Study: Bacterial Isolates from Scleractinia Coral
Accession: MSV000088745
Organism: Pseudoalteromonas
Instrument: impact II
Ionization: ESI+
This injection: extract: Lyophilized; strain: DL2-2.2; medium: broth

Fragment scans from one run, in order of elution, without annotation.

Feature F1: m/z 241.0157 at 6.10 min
BIG PEAKS (40-100%): 143.0724 / 223.9894
MID-SIZE PEAKS (10-40%): 198.0667 / 221.9911
SMALL PEAKS (0-10%): 117.0563

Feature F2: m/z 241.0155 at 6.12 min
BIG PEAKS (40-100%): 143.0725 / 223.9893
MID-SIZE PEAKS (10-40%): 221.9909
SMALL PEAKS (0-10%): 117.0571 / 172.0863 / 198.0661

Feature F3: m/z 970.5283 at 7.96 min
BIG PEAKS (40-100%): 970.5322
SMALL PEAKS (0-10%): 897.5153 / 925.5113 / 953.5073

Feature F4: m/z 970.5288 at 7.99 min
BIG PEAKS (40-100%): 970.5325
SMALL PEAKS (0-10%): 897.5164 / 925.5102 / 936.4836 / 953.5070

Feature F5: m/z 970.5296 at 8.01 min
BIG PEAKS (40-100%): 970.5320
SMALL PEAKS (0-10%): 897.5164 / 925.5110 / 953.5071

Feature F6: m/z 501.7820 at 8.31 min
BIG PEAKS (40-100%): 341.5031 / 492.7774
MID-SIZE PEAKS (10-40%): 70.0640

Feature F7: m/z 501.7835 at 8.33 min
BIG PEAKS (40-100%): 341.5035 / 492.7782
MID-SIZE PEAKS (10-40%): 86.0958 / 88.0383

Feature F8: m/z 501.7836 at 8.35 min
BIG PEAKS (40-100%): 492.7776 / 501.7823
MID-SIZE PEAKS (10-40%): 70.0640 / 88.0384

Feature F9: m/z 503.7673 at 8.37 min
BIG PEAKS (40-100%): 503.7675
MID-SIZE PEAKS (10-40%): 156.1746 / 341.5030
SMALL PEAKS (0-10%): 70.0634

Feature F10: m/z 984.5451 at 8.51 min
BIG PEAKS (40-100%): 984.5471
SMALL PEAKS (0-10%): 911.5311 / 939.5273 / 950.4990 / 967.5230

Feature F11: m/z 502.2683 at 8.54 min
BIG PEAKS (40-100%): 156.1744 / 492.7763
MID-SIZE PEAKS (10-40%): 86.0952

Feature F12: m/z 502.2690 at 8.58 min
BIG PEAKS (40-100%): 156.1751 / 492.7774
MID-SIZE PEAKS (10-40%): 70.0645 / 86.0951

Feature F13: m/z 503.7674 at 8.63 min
BIG PEAKS (40-100%): 503.7667
MID-SIZE PEAKS (10-40%): 156.1748
SMALL PEAKS (0-10%): 86.0959 / 493.2756 / 501.7820

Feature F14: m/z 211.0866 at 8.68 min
BIG PEAKS (40-100%): 169.0764 / 211.0872
MID-SIZE PEAKS (10-40%): 193.0768
SMALL PEAKS (0-10%): 115.0543 / 167.0610

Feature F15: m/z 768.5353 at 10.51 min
BIG PEAKS (40-100%): 376.2595 / 398.2413
MID-SIZE PEAKS (10-40%): 393.2858

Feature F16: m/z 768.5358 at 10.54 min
BIG PEAKS (40-100%): 376.2588 / 398.2407
MID-SIZE PEAKS (10-40%): 393.2854

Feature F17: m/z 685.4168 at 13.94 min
BIG PEAKS (40-100%): 234.1494
MID-SIZE PEAKS (10-40%): 252.1607 / 544.4008 / 685.4180

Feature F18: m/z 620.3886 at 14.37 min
BIG PEAKS (40-100%): 109.1007 / 479.3724 / 540.0064 / 620.3918
MID-SIZE PEAKS (10-40%): 81.0682 / 210.1489 / 393.9705

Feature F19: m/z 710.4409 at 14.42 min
BIG PEAKS (40-100%): 273.1885
MID-SIZE PEAKS (10-40%): 569.4238 / 710.4432
SMALL PEAKS (0-10%): 245.1588

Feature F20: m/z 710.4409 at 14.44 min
BIG PEAKS (40-100%): 273.1886
MID-SIZE PEAKS (10-40%): 569.4227 / 710.4418
SMALL PEAKS (0-10%): 245.1582

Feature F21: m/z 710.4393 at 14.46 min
BIG PEAKS (40-100%): 273.1884
MID-SIZE PEAKS (10-40%): 245.1574 / 569.4231 / 710.4416
SMALL PEAKS (0-10%): 97.1001

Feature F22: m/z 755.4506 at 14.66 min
BIG PEAKS (40-100%): 273.1883
MID-SIZE PEAKS (10-40%): 583.4380 / 755.4509

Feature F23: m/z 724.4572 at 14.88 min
BIG PEAKS (40-100%): 273.1880
MID-SIZE PEAKS (10-40%): 583.4366 / 724.4559
SMALL PEAKS (0-10%): 245.1928

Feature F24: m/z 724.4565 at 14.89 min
BIG PEAKS (40-100%): 273.1882
MID-SIZE PEAKS (10-40%): 583.4381 / 724.4560
SMALL PEAKS (0-10%): 245.1938

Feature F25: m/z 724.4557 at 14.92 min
BIG PEAKS (40-100%): 273.1885
MID-SIZE PEAKS (10-40%): 583.4385 / 724.4569
SMALL PEAKS (0-10%): 245.1937

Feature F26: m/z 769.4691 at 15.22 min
BIG PEAKS (40-100%): 273.1891
MID-SIZE PEAKS (10-40%): 597.4540 / 769.4676

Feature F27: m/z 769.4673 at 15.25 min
BIG PEAKS (40-100%): 273.1885
MID-SIZE PEAKS (10-40%): 597.4543 / 769.4685
SMALL PEAKS (0-10%): 109.1003

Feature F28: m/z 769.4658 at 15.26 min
BIG PEAKS (40-100%): 273.1885
MID-SIZE PEAKS (10-40%): 597.4531 / 769.4692

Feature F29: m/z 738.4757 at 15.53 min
BIG PEAKS (40-100%): 273.1886
MID-SIZE PEAKS (10-40%): 597.4542 / 738.4720

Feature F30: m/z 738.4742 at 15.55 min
BIG PEAKS (40-100%): 273.1893
MID-SIZE PEAKS (10-40%): 597.4555 / 738.4741
SMALL PEAKS (0-10%): 245.1945

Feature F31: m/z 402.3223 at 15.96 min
BIG PEAKS (40-100%): 127.1110
MID-SIZE PEAKS (10-40%): 105.0697 / 333.7387
SMALL PEAKS (0-10%): 280.2638

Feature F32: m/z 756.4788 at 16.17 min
BIG PEAKS (40-100%): 305.2104 / 756.4780
MID-SIZE PEAKS (10-40%): 615.4592
SMALL PEAKS (0-10%): 83.0846 / 135.1157

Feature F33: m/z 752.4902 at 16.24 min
BIG PEAKS (40-100%): 301.2194 / 752.4882
MID-SIZE PEAKS (10-40%): 305.2113
SMALL PEAKS (0-10%): 97.1003 / 273.2246 / 611.4673

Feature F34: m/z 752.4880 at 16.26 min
BIG PEAKS (40-100%): 301.2198
MID-SIZE PEAKS (10-40%): 305.2113 / 611.4708 / 752.4879
SMALL PEAKS (0-10%): 95.0848 / 273.2247 / 615.4616

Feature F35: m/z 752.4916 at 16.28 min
BIG PEAKS (40-100%): 301.2202
MID-SIZE PEAKS (10-40%): 305.2112 / 611.4692 / 752.4891
SMALL PEAKS (0-10%): 97.1004 / 615.4615

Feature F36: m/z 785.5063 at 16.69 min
BIG PEAKS (40-100%): 218.1545 / 220.1700 / 302.2120 / 753.4792
MID-SIZE PEAKS (10-40%): 274.1805 / 320.2230 / 612.4629
SMALL PEAKS (0-10%): 276.1956

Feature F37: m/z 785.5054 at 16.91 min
BIG PEAKS (40-100%): 218.1545 / 613.4937 / 785.5066
MID-SIZE PEAKS (10-40%): 220.1696 / 276.1967 / 302.2121 / 303.2436 / 320.2228 / 321.2548 / 359.2706 / 753.4823
SMALL PEAKS (0-10%): 184.0726

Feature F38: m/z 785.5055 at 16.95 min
BIG PEAKS (40-100%): 613.4936 / 785.5056
MID-SIZE PEAKS (10-40%): 218.1540 / 220.1695 / 276.1963 / 303.2433 / 320.2223 / 359.2692 / 753.4802
SMALL PEAKS (0-10%): 427.2022

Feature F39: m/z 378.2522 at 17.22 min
BIG PEAKS (40-100%): 220.1700 / 307.7432
MID-SIZE PEAKS (10-40%): 94.0648 / 142.0262 / 234.1862 / 280.2637

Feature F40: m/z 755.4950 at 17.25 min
BIG PEAKS (40-100%): 220.1697
MID-SIZE PEAKS (10-40%): 221.1720 / 322.2383 / 755.4941
SMALL PEAKS (0-10%): 276.1965 / 304.2281 / 614.4775

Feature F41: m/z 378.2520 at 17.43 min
BIG PEAKS (40-100%): 220.1695 / 307.7428
MID-SIZE PEAKS (10-40%): 94.0645 / 142.0262 / 234.1854
SMALL PEAKS (0-10%): 85.0638 / 280.2638

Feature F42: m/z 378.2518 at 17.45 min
BIG PEAKS (40-100%): 220.1696 / 307.7418
MID-SIZE PEAKS (10-40%): 94.0644 / 142.0260 / 234.1854 / 280.2632
SMALL PEAKS (0-10%): 85.0638

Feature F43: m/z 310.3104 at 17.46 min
BIG PEAKS (40-100%): 310.3115
MID-SIZE PEAKS (10-40%): 83.0845 / 95.0849 / 97.1005
SMALL PEAKS (0-10%): 109.1007 / 114.0914 / 135.1166 / 275.2739

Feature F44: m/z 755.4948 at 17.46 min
BIG PEAKS (40-100%): 220.1696
MID-SIZE PEAKS (10-40%): 304.2273 / 322.2379 / 755.4938
SMALL PEAKS (0-10%): 614.4756

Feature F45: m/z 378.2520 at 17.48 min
BIG PEAKS (40-100%): 220.1700 / 307.7434
MID-SIZE PEAKS (10-40%): 94.0644 / 142.0263 / 234.1855 / 280.2643
SMALL PEAKS (0-10%): 85.0641 / 304.2280

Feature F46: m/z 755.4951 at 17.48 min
BIG PEAKS (40-100%): 220.1698
MID-SIZE PEAKS (10-40%): 322.2383 / 755.4952
SMALL PEAKS (0-10%): 614.4764

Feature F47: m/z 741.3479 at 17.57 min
BIG PEAKS (40-100%): 281.1003 / 741.3472
MID-SIZE PEAKS (10-40%): 195.0636 / 311.0927 / 367.1360 / 397.1290 / 453.2472 / 483.1678
SMALL PEAKS (0-10%): 95.0846 / 569.2009

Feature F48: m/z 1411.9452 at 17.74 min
BIG PEAKS (40-100%): 521.4567 / 547.4718
MID-SIZE PEAKS (10-40%): 311.2584 / 1411.9481
SMALL PEAKS (0-10%): 693.4680

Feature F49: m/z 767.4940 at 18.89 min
BIG PEAKS (40-100%): 394.3011 / 425.2206 / 767.4969
MID-SIZE PEAKS (10-40%): 195.0034 / 499.2571 / 735.4685
SMALL PEAKS (0-10%): 81.0687

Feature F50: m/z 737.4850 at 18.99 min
BIG PEAKS (40-100%): 427.2366 / 737.4867
MID-SIZE PEAKS (10-40%): 347.2701 / 501.2744
SMALL PEAKS (0-10%): 124.9994 / 220.1686

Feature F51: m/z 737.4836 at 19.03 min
BIG PEAKS (40-100%): 427.2357 / 737.4838
MID-SIZE PEAKS (10-40%): 347.2700 / 445.2459 / 501.2715
SMALL PEAKS (0-10%): 124.9995 / 220.1711 / 409.2253

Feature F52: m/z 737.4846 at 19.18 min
BIG PEAKS (40-100%): 427.2359 / 737.4851
MID-SIZE PEAKS (10-40%): 347.2694 / 445.2459 / 501.2727
SMALL PEAKS (0-10%): 124.9994 / 220.1695 / 276.1962 / 311.2586 / 409.2252 / 483.2624

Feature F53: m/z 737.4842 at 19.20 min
BIG PEAKS (40-100%): 427.2360 / 737.4858
MID-SIZE PEAKS (10-40%): 347.2697 / 445.2467 / 501.2731
SMALL PEAKS (0-10%): 124.9996 / 220.1700 / 276.1962 / 329.2598 / 409.2257 / 483.2633

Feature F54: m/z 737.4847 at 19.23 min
BIG PEAKS (40-100%): 427.2353 / 737.4844
MID-SIZE PEAKS (10-40%): 347.2692 / 445.2461 / 501.2727
SMALL PEAKS (0-10%): 124.9991 / 220.1698 / 276.1959 / 311.2579 / 329.2588 / 409.2250 / 483.2610

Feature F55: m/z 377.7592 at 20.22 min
BIG PEAKS (40-100%): 307.2503
MID-SIZE PEAKS (10-40%): 220.1694 / 233.2010 / 321.2539
SMALL PEAKS (0-10%): 94.0640 / 238.1799 / 303.2435

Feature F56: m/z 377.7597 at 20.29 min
BIG PEAKS (40-100%): 307.2505
MID-SIZE PEAKS (10-40%): 94.0642 / 220.1700 / 233.2014 / 280.2642 / 321.2539
SMALL PEAKS (0-10%): 81.0687 / 238.1803 / 276.1976 / 303.2430

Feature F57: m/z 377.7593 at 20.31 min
BIG PEAKS (40-100%): 307.2506
MID-SIZE PEAKS (10-40%): 94.0642 / 220.1701 / 233.2015 / 303.2433 / 321.2541
SMALL PEAKS (0-10%): 238.1804 / 276.1966 / 280.2641

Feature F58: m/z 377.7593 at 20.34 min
BIG PEAKS (40-100%): 307.2507
MID-SIZE PEAKS (10-40%): 220.1694 / 233.2013 / 321.2539
SMALL PEAKS (0-10%): 94.0642 / 238.1809 / 276.1958 / 280.2639 / 303.2431

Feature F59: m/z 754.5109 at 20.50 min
BIG PEAKS (40-100%): 613.4951 / 754.5134
MID-SIZE PEAKS (10-40%): 303.2447 / 321.2557
SMALL PEAKS (0-10%): 86.0592 / 195.0032 / 307.2515 / 359.2693 / 563.5038

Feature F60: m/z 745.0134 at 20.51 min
BIG PEAKS (40-100%): 307.2518
MID-SIZE PEAKS (10-40%): 195.0035 / 377.7613 / 563.5044 / 575.5065
SMALL PEAKS (0-10%): 123.1167
